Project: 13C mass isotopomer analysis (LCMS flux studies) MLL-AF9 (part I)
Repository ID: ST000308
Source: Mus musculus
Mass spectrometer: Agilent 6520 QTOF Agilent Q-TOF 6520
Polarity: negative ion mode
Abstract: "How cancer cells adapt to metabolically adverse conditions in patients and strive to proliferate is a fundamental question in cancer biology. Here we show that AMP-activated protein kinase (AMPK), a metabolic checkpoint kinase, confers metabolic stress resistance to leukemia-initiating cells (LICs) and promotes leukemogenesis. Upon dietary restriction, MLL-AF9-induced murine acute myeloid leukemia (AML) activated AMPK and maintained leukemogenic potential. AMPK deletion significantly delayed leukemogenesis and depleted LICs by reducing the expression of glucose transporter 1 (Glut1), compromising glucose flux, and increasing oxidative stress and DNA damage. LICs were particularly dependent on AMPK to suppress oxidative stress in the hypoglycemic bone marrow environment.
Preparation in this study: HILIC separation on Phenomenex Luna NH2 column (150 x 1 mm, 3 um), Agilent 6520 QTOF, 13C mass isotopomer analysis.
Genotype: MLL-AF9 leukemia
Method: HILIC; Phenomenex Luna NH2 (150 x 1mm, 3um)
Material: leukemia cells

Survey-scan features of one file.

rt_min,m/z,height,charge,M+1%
3.58,820.592,1.9e3,-,-
3.59,215.032,2.2e3,-,-
3.59,753.551,1.7e3,-,-
3.61,659.550,2.9e3,-,-
3.61,790.540,2.0e3,-,-
3.61,345.095,1.9e3,-,-
3.61,245.042,1.7e3,-,-
3.61,216.033,1.3e3,-,-
3.61,605.405,1.3e3,-,-
3.61,849.620,1.3e3,-,-
3.63,768.549,5.6e3,-,-
3.63,846.628,5.2e3,1,69
3.63,725.515,1.6e3,-,-
3.63,365.246,1.4e3,-,-
3.63,744.538,1.3e3,-,-
3.64,243.159,4.8e3,-,-
3.64,753.551,1.3e3,-,-
3.66,715.479,2.8e3,-,-
3.66,269.211,1.6e3,-,-
3.66,816.529,1.4e3,-,-
3.66,794.550,1.3e3,-,-
3.68,812.535,2.5e3,-,-
3.68,785.531,1.7e3,-,-
3.68,660.558,1.3e3,-,-
3.68,663.479,1.2e3,-,-
3.71,741.487,5.6e3,-,-
3.71,688.491,2.9e3,-,-
3.71,849.611,1.3e3,-,-
3.71,888.561,1.2e3,1,64
3.73,299.257,2.7e3,1,27
3.73,309.171,2.4e3,-,-
3.73,792.552,1.6e3,-,-
3.73,716.510,1.6e3,-,-
3.74,763.529,4.7e3,-,-
3.74,694.474,3.4e3,1,43
3.74,257.175,3.3e3,-,-
3.74,723.514,2.5e3,-,-
3.74,484.353,1.5e3,1,46
3.74,334.082,1.5e3,-,-
3.78,275.054,2.0e3,-,-
3.78,295.224,1.5e3,-,-
3.78,256.235,1.5e3,-,-
3.78,902.548,1.3e3,-,-
3.79,515.150,2.5e3,-,-
3.79,839.565,1.6e3,-,-
3.79,261.056,1.4e3,-,-
3.83,463.351,2.4e3,-,-
3.83,630.387,2.2e3,1,46
3.83,866.536,1.8e3,-,-
3.83,484.361,1.7e3,-,-
3.84,780.522,3.1e3,1,56
3.84,864.539,3.0e3,-,-
3.84,388.826,1.6e3,-,-
3.84,220.041,1.3e3,-,-
3.86,185.153,3.8e3,-,-
3.86,839.554,1.6e3,-,-
3.86,271.147,1.3e3,-,-
3.88,901.544,2.2e3,-,-
3.88,674.507,1.2e3,-,-
3.89,329.151,3.0e3,1,25
3.89,806.539,1.6e3,1,59
3.91,789.540,5.0e3,-,-
3.91,445.130,2.3e3,-,-
3.91,395.093,1.3e3,-,-
3.91,89.024,1.3e3,-,-
3.93,838.554,3.2e3,-,-
3.93,281.244,1.8e3,-,-
3.94,814.534,5.3e3,-,-
3.94,865.541,1.9e3,-,-
3.96,441.330,2.1e3,-,-
3.98,168.065,3.2e3,-,-
3.98,321.074,2.5e3,-,-
3.98,851.529,2.2e3,-,-
3.98,331.143,1.3e3,-,-
3.99,815.538,2.9e3,-,-
3.99,796.547,1.8e3,-,-
3.99,136.017,1.5e3,-,-
3.99,115.032,1.3e3,-,-
4.01,463.339,2.8e3,-,-
4.01,657.570,1.9e3,-,-
4.01,279.197,1.7e3,-,-
4.01,360.122,1.3e3,-,-
4.03,267.160,3.9e3,-,-
4.03,798.536,1.9e3,-,-
4.03,365.116,1.8e3,-,-
4.04,271.226,3.2e3,1,24
4.04,427.320,1.8e3,-,-
4.04,502.100,1.6e3,-,-
4.04,236.173,1.4e3,-,-
4.06,223.168,1.7e3,-,-
4.06,220.146,1.5e3,-,-
4.06,852.534,1.5e3,-,-
4.06,151.041,1.4e3,-,-
4.06,875.526,1.2e3,-,-
4.08,221.153,2.2e3,-,-
4.08,825.551,1.8e3,-,-
4.08,236.105,1.7e3,-,-
4.09,235.179,4.6e3,-,-
4.09,253.141,2.6e3,-,-
4.09,877.543,2.0e3,1,56
4.09,187.132,1.7e3,-,-
4.11,674.512,1.9e3,1,62
4.13,701.547,2.1e3,-,-
4.13,368.360,2.0e3,-,-
4.13,272.100,1.8e3,-,-
4.13,176.047,1.3e3,-,-
4.14,838.567,1.9e3,-,-
4.14,602.234,1.6e3,-,-
4.14,138.019,1.5e3,-,-
4.14,365.248,1.3e3,-,-
4.16,791.520,5.7e3,-,-
4.16,840.539,3.6e3,-,-
4.16,842.617,1.6e3,-,-
4.16,311.170,1.4e3,-,-
4.16,866.546,1.3e3,-,-
4.16,326.035,1.3e3,-,-
4.16,401.051,1.3e3,-,-
4.18,487.399,2.1e3,1,36
4.18,692.653,1.9e3,1,62
4.19,794.310,1.6e3,1,60
4.19,451.163,1.3e3,-,-
4.21,719.217,2.2e3,-,-
4.23,842.534,1.7e3,-,-
4.23,741.502,1.6e3,-,-
4.23,553.192,1.4e3,1,47
4.23,903.561,1.2e3,1,87
4.24,463.348,2.6e3,-,-
4.24,351.217,1.7e3,-,-
4.26,211.078,2.0e3,-,-
4.28,792.519,5.3e3,1,46
4.28,799.548,4.8e3,-,-
4.28,841.539,2.0e3,-,-
4.28,388.821,1.5e3,-,-
4.28,223.028,1.4e3,-,-
4.29,855.505,1.6e3,1,53
4.29,221.081,1.4e3,-,-
4.31,158.125,3.5e3,-,-
4.31,389.299,3.2e3,-,-
4.31,227.199,1.6e3,-,-
4.31,734.524,1.5e3,-,-
4.31,806.505,1.2e3,-,-
4.33,522.109,2.3e3,-,-
4.33,408.157,1.6e3,-,-
4.33,369.226,1.3e3,-,-
4.33,93.034,1.2e3,-,-
4.33,171.009,1.2e3,-,-
4.34,805.487,3.0e3,-,-
4.34,660.201,2.5e3,1,56
4.34,903.557,1.7e3,-,-
4.36,659.199,3.9e3,3,109
4.36,173.117,2.8e3,-,-
4.36,779.476,1.7e3,-,-
4.38,793.306,2.4e3,-,-
4.38,527.143,2.1e3,1,29
4.38,543.102,1.8e3,-,-
4.39,467.150,3.8e3,-,-
4.39,817.527,1.6e3,-,-
4.39,539.323,1.2e3,-,-
4.39,851.538,1.2e3,-,-
4.41,879.559,2.6e3,-,-
4.43,171.056,2.0e3,-,-
4.43,347.088,1.4e3,-,-
4.43,336.090,1.3e3,-,-
4.44,806.499,1.9e3,-,-
4.44,720.218,1.5e3,-,-
4.44,213.151,1.5e3,-,-
4.44,679.541,1.3e3,-,-
4.44,243.190,1.2e3,-,-
4.46,359.116,4.5e3,1,38
4.46,171.059,1.9e3,-,-
4.46,117.034,1.5e3,-,-
4.48,345.094,3.5e3,-,-
4.48,291.100,1.8e3,-,-
4.48,327.033,1.7e3,-,-
4.48,243.193,1.5e3,-,-
4.48,391.050,1.5e3,-,-
4.48,853.276,1.5e3,-,-
4.48,227.200,1.3e3,-,-
4.48,287.099,1.3e3,-,-
4.49,479.173,5.4e3,1,47
4.49,467.160,4.1e3,-,-
4.49,371.066,3.8e3,-,-
4.49,539.141,1.7e3,-,-
4.49,207.011,1.3e3,-,-
4.51,553.192,1.4e3,-,-
4.53,74.007,3.8e3,-,-
4.54,243.191,1.9e3,-,-
4.54,880.559,1.6e3,-,-
4.56,290.103,4.7e3,-,-
4.56,272.103,1.7e3,-,-
4.56,667.187,1.4e3,-,-
4.56,130.994,1.4e3,-,-
4.56,463.342,1.2e3,-,-
4.56,349.078,1.2e3,-,-
4.58,601.232,3.8e3,-,-
4.58,526.145,3.7e3,-,-
4.58,579.077,2.3e3,-,-
4.58,661.532,2.1e3,1,40
4.58,831.503,2.0e3,-,-
4.58,159.102,1.8e3,-,-
4.59,881.521,4.7e3,-,-
4.59,211.094,3.9e3,-,-
4.59,544.448,3.6e3,-,-
4.59,370.071,1.7e3,-,-
4.59,502.100,1.5e3,-,-
4.61,660.543,2.2e3,-,-
4.61,277.153,1.5e3,-,-
4.63,311.154,1.4e3,-,-
4.63,419.087,1.2e3,-,-
4.64,882.524,2.5e3,-,-
4.64,669.608,1.5e3,-,-
4.64,787.536,1.4e3,-,-
4.64,243.184,1.3e3,-,-
4.64,481.173,1.3e3,-,-
4.66,147.044,3.2e3,-,-
4.66,717.439,1.9e3,-,-
4.66,347.082,1.5e3,-,-
4.66,284.268,1.3e3,-,-
4.68,291.099,2.1e3,-,-
4.68,701.534,1.6e3,-,-
4.69,171.100,1.6e3,-,-
4.69,631.501,1.2e3,-,-
4.71,907.538,1.8e3,-,-
4.71,794.539,1.5e3,-,-
4.71,329.188,1.3e3,-,-
4.73,167.107,1.2e3,-,-
4.74,841.545,2.0e3,-,-
4.74,493.339,1.6e3,-,-
4.76,786.512,1.8e3,-,-
4.76,545.451,1.5e3,-,-
4.76,201.113,1.3e3,-,-
4.79,329.190,1.3e3,-,-
4.79,129.054,1.2e3,-,-
4.81,762.569,3.4e3,-,-
4.81,129.091,2.3e3,-,-
4.81,501.414,2.2e3,-,-
4.81,307.110,1.7e3,-,-
4.81,227.200,1.3e3,-,-
4.83,145.086,3.6e3,-,-
4.83,396.086,1.8e3,-,-
4.83,130.081,1.6e3,-,-
4.84,688.555,1.7e3,-,-
4.84,327.034,1.6e3,-,-
4.86,527.313,1.8e3,-,-
4.88,819.535,1.7e3,-,-
4.88,396.090,1.4e3,-,-
4.88,660.538,1.4e3,-,-
4.88,545.454,1.3e3,-,-
4.88,619.447,1.3e3,-,-
4.89,467.165,2.0e3,-,-
4.91,61.988,2.8e3,-,-
4.91,819.526,1.9e3,-,-
4.91,753.546,1.7e3,-,-
4.91,255.109,1.5e3,-,-
4.93,818.535,3.4e3,-,-
4.93,997.015,2.6e3,-,-
4.93,546.127,2.4e3,-,-
4.93,621.292,2.1e3,-,-
4.93,760.524,1.5e3,-,-
4.94,765.523,1.7e3,-,-
4.96,598.307,3.5e3,-,-
4.98,780.523,1.5e3,-,-
4.98,779.507,1.3e3,-,-
4.99,293.113,1.8e3,-,-
4.99,753.534,1.6e3,-,-
4.99,915.479,1.2e3,-,-
5.01,824.568,4.5e3,1,53
5.01,754.517,1.3e3,-,-
5.03,867.544,3.9e3,-,-
5.03,468.152,3.3e3,-,-
5.03,802.554,1.2e3,-,-
5.04,583.324,2.0e3,-,-
5.04,389.302,1.6e3,-,-
5.04,796.545,1.3e3,-,-
5.06,239.074,1.6e3,-,-
5.06,281.246,1.3e3,-,-
5.08,130.084,1.4e3,-,-
5.09,595.287,3.0e3,-,-
5.09,585.334,2.4e3,-,-
5.11,662.228,2.3e3,-,-
5.11,844.542,1.3e3,-,-
5.13,571.468,2.0e3,-,-
5.13,703.534,1.3e3,-,-
5.14,478.373,2.9e3,-,-
5.14,782.498,2.4e3,-,-
5.14,675.497,1.3e3,-,-
5.14,596.289,1.2e3,-,-
5.16,289.056,1.9e3,-,-
5.18,169.006,5.2e3,-,-
5.18,264.056,3.7e3,1,19
5.18,620.291,2.3e3,-,-
5.18,826.559,1.4e3,-,-
5.18,216.036,1.2e3,-,-
5.19,753.551,1.8e3,-,-
5.19,673.482,1.3e3,-,-
5.21,797.527,5.8e3,1,51
5.21,723.508,2.6e3,1,73
5.21,868.545,2.3e3,-,-
5.21,569.272,2.1e3,1,39
5.21,847.637,1.8e3,-,-
5.23,781.490,4.9e3,-,-
5.23,98.006,1.6e3,-,-
5.23,329.093,1.2e3,-,-
5.24,557.308,2.2e3,-,-
5.24,792.552,1.8e3,-,-
5.24,141.016,1.6e3,-,-
5.24,130.061,1.3e3,-,-
5.24,204.983,1.2e3,-,-
5.26,778.527,2.8e3,1,55
5.26,716.449,2.4e3,-,-
5.26,649.298,2.2e3,-,-
5.26,345.091,1.9e3,-,-
5.26,572.465,1.8e3,-,-
5.26,266.053,1.5e3,-,-
5.26,130.085,1.5e3,-,-
5.28,570.466,4.4e3,-,-
5.28,479.368,3.6e3,-,-
5.28,377.085,2.1e3,-,-
5.28,701.520,1.9e3,-,-
5.28,170.077,1.5e3,-,-
5.29,255.112,1.4e3,-,-
5.29,848.628,1.4e3,1,69
5.29,865.576,1.4e3,-,-
5.31,799.537,2.2e3,-,-
5.31,239.075,2.0e3,-,-
5.33,214.064,1.5e3,-,-
5.34,261.057,1.6e3,-,-
5.36,115.074,4.2e3,-,-
5.36,686.476,2.3e3,-,-
5.36,864.577,2.0e3,-,-
5.36,981.020,1.5e3,-,-
5.38,840.557,5.8e3,-,-
5.38,345.096,1.8e3,-,-
5.38,818.617,1.3e3,-,-
5.39,136.032,3.7e3,-,-
5.39,841.542,3.4e3,-,-
5.39,293.112,1.7e3,-,-
5.39,744.541,1.3e3,-,-
5.41,795.503,3.3e3,-,-
5.41,800.542,2.8e3,-,-
5.41,796.527,1.6e3,-,-
5.41,826.553,1.2e3,1,67
5.43,698.568,1.4e3,-,-
5.44,369.238,2.1e3,-,-
5.46,689.556,2.8e3,-,-
5.46,829.285,1.7e3,-,-
5.46,794.559,1.6e3,-,-
5.48,217.029,5.3e3,-,-
5.48,572.291,3.1e3,-,-
5.49,770.532,1.2e3,-,-
5.51,678.550,1.2e3,-,-
5.54,866.558,2.1e3,-,-
5.56,546.464,5.2e3,1,41
5.56,847.634,1.7e3,-,-
5.56,329.090,1.3e3,-,-
5.59,579.078,1.7e3,-,-
5.61,326.034,1.3e3,-,-
5.63,777.552,2.9e3,-,-
5.63,657.575,2.7e3,-,-
5.63,548.464,2.3e3,-,-
5.63,847.628,1.5e3,-,-
5.64,389.305,1.3e3,-,-
5.66,871.550,2.7e3,-,-
5.66,728.555,1.7e3,-,-
5.66,261.054,1.4e3,-,-
5.66,466.156,1.4e3,-,-
5.66,691.510,1.4e3,-,-
5.68,798.510,1.7e3,-,-
5.69,289.059,1.7e3,-,-
5.71,743.514,4.3e3,-,-
5.71,802.561,3.2e3,-,-
5.71,718.524,1.5e3,-,-
5.71,804.557,1.3e3,-,-
5.71,825.529,1.2e3,-,-
5.73,327.030,2.5e3,-,-
5.73,804.545,1.3e3,-,-
5.74,801.561,3.8e3,-,-
5.76,661.534,1.8e3,-,-
5.76,691.519,1.3e3,-,-
5.76,848.612,1.3e3,-,-
5.78,369.238,2.4e3,-,-
5.78,847.613,1.5e3,-,-
5.78,258.920,1.4e3,-,-
5.79,115.073,4.6e3,-,-
5.79,718.437,2.5e3,-,-
5.81,765.551,4.4e3,-,-
5.81,515.150,2.7e3,-,-
5.81,227.199,1.5e3,-,-
5.81,798.496,1.4e3,-,-
5.83,642.592,1.9e3,1,50
5.83,345.095,1.6e3,-,-
5.83,581.074,1.2e3,1,41
5.84,866.571,1.6e3,-,-
5.84,803.564,1.5e3,-,-
5.86,820.546,2.3e3,-,-
5.86,733.555,1.4e3,-,-
5.86,698.575,1.4e3,-,-
5.88,261.058,1.5e3,-,-
5.88,671.610,1.3e3,-,-
5.89,690.519,2.5e3,-,-
